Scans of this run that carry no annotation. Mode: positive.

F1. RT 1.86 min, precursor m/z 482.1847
331.0996  683 / 328.0911  741
287.0445  50 / 264.0680  83
255.0625  97 / 247.0656  129
174.0386  1000 / 152.0568  63
140.0682  491 / 85.0290  44

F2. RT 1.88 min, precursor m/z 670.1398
508.0884  43 / 422.0495  95
378.0242  173 / 363.0355  64
362.0290  1000 / 344.0185  189
326.0080  529 / 302.0081  122
298.0139  61 / 275.9925  129
259.9984  70 / 241.9869  115
237.9924  49 / 233.9816  75
223.9764  202 / 215.9712  68
111.0446  50

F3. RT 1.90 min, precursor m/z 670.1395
422.0512  91 / 378.0244  164
363.0355  42 / 362.0292  1000
344.0198  190 / 326.0082  440
302.0076  97 / 298.0126  66
275.9922  116 / 259.9978  69
241.9869  70 / 223.9760  124
111.0443  41

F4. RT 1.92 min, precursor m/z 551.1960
284.0993  71 / 268.1037  328
152.0566  1000 / 136.0617  197

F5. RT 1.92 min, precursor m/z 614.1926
335.1421  41 / 335.1028  40
331.0993  267 / 306.0806  1000
222.1127  82 / 174.0385  435

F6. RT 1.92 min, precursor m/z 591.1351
591.1351  694 / 459.0905  200
436.0908  135 / 418.0785  250
365.0765  405 / 347.0645  179
324.0602  87 / 324.0224  95
308.0856  70 / 306.0810  89
287.0439  488 / 245.0331  521
233.1360  85 / 232.1311  104
227.0224  1000 / 188.1497  63
185.0127  91 / 174.0393  88

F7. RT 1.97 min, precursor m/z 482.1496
335.1245  76 / 335.0875  41
331.1000  783 / 328.0906  402
264.0681  45 / 255.0619  57
247.0647  57 / 174.0386  1000

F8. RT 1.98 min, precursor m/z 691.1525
655.1736  96 / 574.1293  49
511.6175  55 / 407.0872  126
401.0528  106 / 383.0413  1000
365.0752  494 / 347.0649  176
335.1227  132 / 335.0827  90
287.0440  301 / 245.0338  138
227.0227  275 / 204.1457  47
183.9847  44 / 110.8571  47
102.8823  45 / 82.9089  48

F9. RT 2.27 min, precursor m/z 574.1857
361.2705  50 / 332.3738  57
331.0995  1000 / 307.2077  52
306.0779  66 / 287.9673  45
266.0743  624 / 174.0387  69
134.0325  108 / 57.9124  49

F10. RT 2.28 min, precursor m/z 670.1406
422.0540  75 / 378.0245  234
363.0362  83 / 362.0288  1000
344.0185  168 / 326.0083  522
275.9921  70 / 250.7934  65
241.9864  133 / 233.9817  83
223.9765  175 / 106.0932  68
80.1101  54

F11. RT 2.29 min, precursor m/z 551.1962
365.0739  96 / 335.1550  76
335.1208  102 / 310.8152  55
287.0423  106 / 268.1035  339
259.1902  52 / 227.0226  205
164.9632  57 / 152.0567  1000
136.0618  179 / 129.9792  53
82.9071  76

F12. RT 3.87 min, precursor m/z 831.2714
443.0992  1000 / 442.0917  74
413.0847  62 / 299.0575  373
281.0459  240 / 239.0358  43

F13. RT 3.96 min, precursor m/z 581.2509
581.2513  432 / 335.1072  109
335.0636  49 / 317.1140  1000
267.1317  432 / 82.9239  43

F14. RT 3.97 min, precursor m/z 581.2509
581.2503  398 / 317.1140  1000
267.1313  283

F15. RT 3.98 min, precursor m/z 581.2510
581.2492  281 / 317.1140  1000
267.1313  167

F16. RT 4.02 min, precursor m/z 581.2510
581.2490  197 / 335.0443  81
317.1139  1000 / 267.1306  164

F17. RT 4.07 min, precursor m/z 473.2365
473.2363  884 / 455.2268  59
447.3641  49 / 441.2101  68
423.6526  58 / 339.1413  1000
334.9983  123 / 277.1768  40
223.1306  76 / 201.0358  48

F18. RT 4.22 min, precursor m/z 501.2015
501.2005  222 / 473.2047  295
455.1951  1000 / 455.1229  410
353.1659  42 / 341.0903  72
335.1512  44 / 323.0797  132
237.0283  46 / 219.0175  45

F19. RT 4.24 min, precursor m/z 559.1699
559.1713  539 / 335.0244  187
334.9889  89 / 327.1894  62
193.0495  1000 / 187.0607  65
165.0691  477 / 127.0383  89
100.9982  51 / 82.9197  59
82.9152  68

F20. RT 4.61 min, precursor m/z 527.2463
527.2460  1000 / 509.2357  592
483.2543  84 / 465.2450  123
304.7724  32 / 292.7277  38
269.8888  34 / 176.9696  34

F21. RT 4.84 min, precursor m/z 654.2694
479.1845  250 / 425.1747  42
407.1635  1000 / 322.1464  137
238.0892  46 / 229.1219  46
163.0750  56

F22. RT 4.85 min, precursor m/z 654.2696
479.1854  247 / 451.2806  65
407.1630  1000 / 322.1467  91
297.7539  69 / 63.9476  54
62.0031  54 / 57.0283  49

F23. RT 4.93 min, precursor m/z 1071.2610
749.1716  48 / 587.1180  1000
479.0992  165 / 461.0864  457
435.1076  62 / 286.0463  64
285.0394  121 / 177.0542  117
176.0471  75

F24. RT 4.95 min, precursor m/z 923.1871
746.2864  46 / 477.1031  316
447.0937  122 / 319.1142  52
301.0703  1000 / 283.0494  46
271.0597  572 / 223.8432  42

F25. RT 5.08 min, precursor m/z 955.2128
617.1283  1000 / 509.1067  95
491.0973  336 / 465.1180  81
316.0571  100 / 315.0494  252
301.0699  54 / 177.0545  72

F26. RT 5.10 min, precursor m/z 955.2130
617.1283  1000 / 509.1084  99
491.0963  304 / 477.1038  246
465.1180  83 / 316.0569  121
315.0499  212 / 301.0702  768
177.0547  67

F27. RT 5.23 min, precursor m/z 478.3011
302.0737  1000 / 301.0703  417
149.1324  134

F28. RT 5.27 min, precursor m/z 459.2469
459.2459  1000 / 388.2074  44
342.2042  305 / 339.1491  31
335.0999  54 / 335.0663  39
297.1351  39 / 276.9693  28
234.0860  182

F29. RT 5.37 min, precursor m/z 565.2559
565.2546  820 / 317.1138  1000
303.0805  141 / 302.0730  63
301.0704  106 / 267.1312  236

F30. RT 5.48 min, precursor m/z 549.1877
301.0715  680 / 301.0457  1000
283.0356  629 / 265.0262  44
251.0636  729 / 233.0532  88

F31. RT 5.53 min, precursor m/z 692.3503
472.1669  350 / 454.1555  102
436.1456  101 / 259.1169  59
203.1797  66 / 152.0566  1000
97.0652  62

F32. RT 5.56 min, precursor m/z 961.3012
917.3088  158 / 525.2008  176
522.2361  42 / 516.0835  41
511.0756  74 / 499.2207  548
493.0645  494 / 481.2118  154
480.2274  72 / 475.0535  158
457.2107  1000 / 449.0735  44
439.1996  248

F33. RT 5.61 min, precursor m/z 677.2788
677.2783  1000 / 670.5273  68
670.4193  68 / 513.2295  125
335.1358  97 / 335.0957  161
136.0618  81 / 82.9158  43

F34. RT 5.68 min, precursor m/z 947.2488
746.2759  57 / 493.1020  71
474.9696  41 / 467.1227  72
449.1114  1000 / 425.1101  207
407.1013  926 / 345.0861  80
303.0745  95

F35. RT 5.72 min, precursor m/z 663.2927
663.2900  102 / 317.1139  1000
267.1312  169

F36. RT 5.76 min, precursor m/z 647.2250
301.0464  254 / 283.0355  157
251.0636  1000 / 233.0536  60

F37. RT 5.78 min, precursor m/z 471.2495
453.2375  1000 / 407.2319  50
397.1793  58 / 385.1760  71
335.1489  97 / 335.1125  86
272.1825  43 / 260.1636  516
235.1075  459 / 189.1014  200
178.0861  223 / 132.0804  86

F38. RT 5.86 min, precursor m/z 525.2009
499.2190  142 / 481.2087  581
457.2102  454 / 439.1996  1000
393.1933  68 / 379.1797  214
361.1688  125 / 351.1842  50
337.1684  251 / 319.1570  189
219.0170  121 / 201.0071  118
191.0223  61 / 173.0118  177
158.9964  45

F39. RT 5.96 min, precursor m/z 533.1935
533.1926  1000 / 515.1823  926
458.1601  37 / 271.0602  110
251.0633  89

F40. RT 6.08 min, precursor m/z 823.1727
647.1393  1000 / 539.1184  102
521.1075  484 / 495.1287  712
493.1158  41 / 479.0971  232
346.0671  80 / 345.0605  683
317.0654  51 / 301.0703  42
153.0182  204

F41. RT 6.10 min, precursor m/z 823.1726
647.1389  1000 / 647.0313  54
539.1182  101 / 521.1081  520
495.1285  672 / 479.0961  221
346.0681  59 / 345.1005  45
345.0605  652 / 317.0645  55
177.0549  41 / 153.0184  201

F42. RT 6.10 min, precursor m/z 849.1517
587.1183  812 / 479.0967  399
461.0869  1000 / 435.1064  145
286.0469  289 / 285.0388  399
257.0444  77 / 245.0291  81
177.0545  553 / 176.0470  267
175.0388  127 / 159.0286  214
153.0178  67 / 113.0234  43
97.0289  46 / 87.0083  48
85.0288  202

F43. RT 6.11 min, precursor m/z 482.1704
459.1541  47 / 441.1415  72
415.1640  305 / 397.1525  83
396.1680  47 / 391.1632  71
373.1530  1000 / 355.1411  158
335.1370  60

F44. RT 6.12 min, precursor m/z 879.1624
670.4872  102 / 636.1849  104
617.1295  1000 / 592.4374  95
509.1116  137 / 491.0957  575
465.1173  253 / 368.6861  67
335.2024  92 / 335.1472  257
335.1111  104 / 331.7760  79
316.0588  185 / 315.0498  463
297.0392  129 / 230.0963  67
214.0403  65 / 177.0550  160
159.0288  114 / 85.0291  133
82.9190  64 / 74.0428  66

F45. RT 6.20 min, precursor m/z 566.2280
525.1995  97 / 522.2413  54
499.2209  549 / 491.0211  52
484.9169  94 / 481.2086  141
480.2242  58 / 475.2225  273
457.2112  1000 / 439.2029  124
355.8932  48 / 204.8834  49
98.1016  42 / 68.9510  52

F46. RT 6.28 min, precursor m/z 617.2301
617.2298  1000 / 474.0732  30
455.1710  127 / 441.1544  32
391.2155  49 / 375.0297  43
335.1638  71 / 335.1245  56
317.1773  138 / 317.0537  27
300.9890  99 / 299.3398  26
282.9793  176 / 246.9585  30
202.0600  24 / 86.8716  24
84.9553  27 / 82.8945  27
58.9839  22

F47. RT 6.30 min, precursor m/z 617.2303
617.2296  1000 / 600.6315  17
599.2236  21 / 557.2083  23
455.1691  53 / 391.2140  62
375.0290  28 / 357.0156  29
335.1877  28 / 318.7934  20
317.1793  137 / 300.9896  72
282.9788  140 / 264.9691  45
201.0065  29 / 122.0508  16
96.9757  16

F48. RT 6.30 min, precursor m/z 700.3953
700.3962  730 / 682.3903  155
670.4767  77 / 519.3213  201
497.3007  153 / 479.2886  80
464.2545  383 / 397.3970  47
347.3638  58 / 335.1775  90
335.1415  79 / 275.1752  239
232.1332  153 / 204.1016  1000
186.8812  49 / 161.0594  431
107.8876  43

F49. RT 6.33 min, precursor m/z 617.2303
617.2300  1000 / 599.2244  34
557.2128  32 / 455.1680  16
441.1608  25 / 391.2149  60
375.0255  21 / 363.6616  14
335.1925  28 / 317.1785  150
300.9901  108 / 296.9938  19
282.9798  182 / 264.9682  66
246.9598  17 / 226.0323  13
201.0075  20 / 182.9962  16
166.8915  14 / 115.1390  13

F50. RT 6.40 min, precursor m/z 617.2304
617.2296  1000 / 599.2157  26
557.2074  18 / 543.8068  15
489.1883  16 / 441.1552  17
391.2152  54 / 383.7440  15
375.0294  16 / 357.0179  20
335.1900  37 / 317.1781  127
300.9897  76 / 282.9788  178
264.9690  72 / 201.0069  13
72.9584  12

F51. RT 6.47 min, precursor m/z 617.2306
617.2300  1000 / 599.2067  23
557.2088  57 / 441.1579  24
422.9827  21 / 391.2156  36
357.0159  33 / 335.1880  34
317.1801  139 / 300.9894  88
282.9792  151 / 264.9694  54
246.9587  25 / 201.0073  26
192.1510  19 / 182.9957  24

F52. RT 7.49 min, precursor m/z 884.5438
884.5435  1000 / 852.5178  71
607.2539  41 / 606.2460  280
605.2390  363 / 574.2195  45
573.2122  18 / 562.2567  73
547.2336  103 / 546.2227  32
545.2179  335 / 534.2250  88
533.2176  176 / 530.2299  29
517.2224  32 / 506.2314  24
474.2040  36 / 473.1967  25

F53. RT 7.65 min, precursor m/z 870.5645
870.5637  1000 / 838.5353  31
594.2800  10 / 593.2742  39
592.2672  241 / 591.2593  107
560.2438  17 / 548.2782  68
533.2539  60 / 532.2454  11
531.2388  129 / 520.2462  87
519.2385  118 / 516.2509  14
492.2515  30 / 460.2254  25
459.2175  36

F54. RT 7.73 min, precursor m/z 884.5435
884.5432  1000 / 852.5170  76
607.2535  47 / 606.2459  281
605.2390  386 / 574.2201  41
573.2134  16 / 562.2572  75
547.2335  100 / 546.2223  32
545.2178  357 / 534.2247  91
533.2178  194 / 530.2311  33
517.2230  32 / 506.2314  27
474.2041  38 / 473.1966  26

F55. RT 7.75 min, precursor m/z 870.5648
870.5637  1000 / 838.5402  26
594.2776  15 / 593.2753  48
592.2668  242 / 591.2598  99
560.2391  18 / 548.2780  67
533.2544  57 / 531.2386  116
520.2465  84 / 519.2387  114
516.2522  16 / 492.2520  26
460.2247  20 / 459.2174  31

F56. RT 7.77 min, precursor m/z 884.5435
884.5432  1000 / 852.5168  73
607.2547  53 / 606.2457  274
605.2390  355 / 574.2198  43
573.2131  17 / 562.2574  75
547.2334  103 / 546.2239  33
545.2179  335 / 534.2250  84
533.2174  172 / 530.2310  29
517.2227  28 / 506.2312  26
474.2045  29 / 473.1960  22

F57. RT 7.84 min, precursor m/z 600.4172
255.1742  1000 / 233.1535  533
221.1535  716 / 209.1324  535
197.1323  625 / 185.1324  539
183.1168  501 / 173.1321  547
171.1168  821 / 167.1067  614
159.1168  815 / 157.1011  965
147.1167  500 / 145.1011  966
133.1011  715 / 123.0805  488
121.1012  898 / 119.0856  821
109.1015  583 / 107.0858  961
93.0703  542 / 89.0602  499

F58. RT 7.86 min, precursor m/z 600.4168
255.1742  1000 / 233.1534  607
223.1482  525 / 221.1536  709
209.1325  519 / 197.1320  668
195.1165  476 / 185.1327  577
183.1169  500 / 173.1329  526
171.1166  811 / 167.1067  586
159.1167  851 / 157.1013  856
147.1167  508 / 145.1011  921
133.1012  599 / 121.1014  825
119.0856  713 / 109.1016  595
107.0858  825 / 95.0858  498

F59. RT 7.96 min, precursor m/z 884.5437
884.5432  1000 / 852.5176  71
607.2541  46 / 606.2460  292
605.2391  374 / 574.2202  46
573.2105  21 / 562.2575  70
547.2336  103 / 546.2225  33
545.2180  372 / 534.2247  89
533.2177  204 / 530.2307  29
517.2219  36 / 506.2314  29
474.2043  38 / 473.1960  35

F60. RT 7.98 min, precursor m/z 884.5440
884.5432  1000 / 852.5176  64
607.2548  44 / 606.2460  282
605.2390  379 / 574.2197  44
573.2119  19 / 562.2565  71
547.2333  109 / 546.2233  34
545.2179  359 / 534.2244  93
533.2175  185 / 530.2307  30
517.2223  27 / 506.2316  29
474.2044  38 / 473.1965  30

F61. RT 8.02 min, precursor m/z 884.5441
884.5431  1000 / 852.5173  76
607.2538  51 / 606.2457  285
605.2391  374 / 574.2200  47
573.2143  18 / 562.2571  64
547.2337  105 / 546.2234  38
545.2180  336 / 534.2244  96
533.2173  193 / 530.2316  27
517.2219  31 / 506.2313  28
474.2047  38 / 473.1966  27

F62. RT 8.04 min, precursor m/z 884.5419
884.5433  1000 / 852.5176  72
607.2540  46 / 606.2460  287
605.2391  349 / 574.2196  42
573.2115  16 / 562.2576  67
547.2334  105 / 546.2218  34
545.2180  320 / 534.2242  86
533.2176  170 / 530.2307  24
517.2237  30 / 506.2303  24
474.2035  28 / 473.1960  30
133.0858  16

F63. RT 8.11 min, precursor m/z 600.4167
255.1741  995 / 233.1528  605
223.1477  473 / 221.1537  794
211.1479  527 / 209.1325  588
197.1323  688 / 185.1324  558
183.1169  490 / 173.1323  572
171.1168  815 / 167.1063  519
159.1168  779 / 157.1012  903
145.1012  881 / 133.1013  738
121.1013  1000 / 119.0857  742
109.1015  567 / 107.0859  802
95.0860  481 / 93.0704  630

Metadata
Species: Tanacetum parthenium
MS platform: Orbitrap Fusion
This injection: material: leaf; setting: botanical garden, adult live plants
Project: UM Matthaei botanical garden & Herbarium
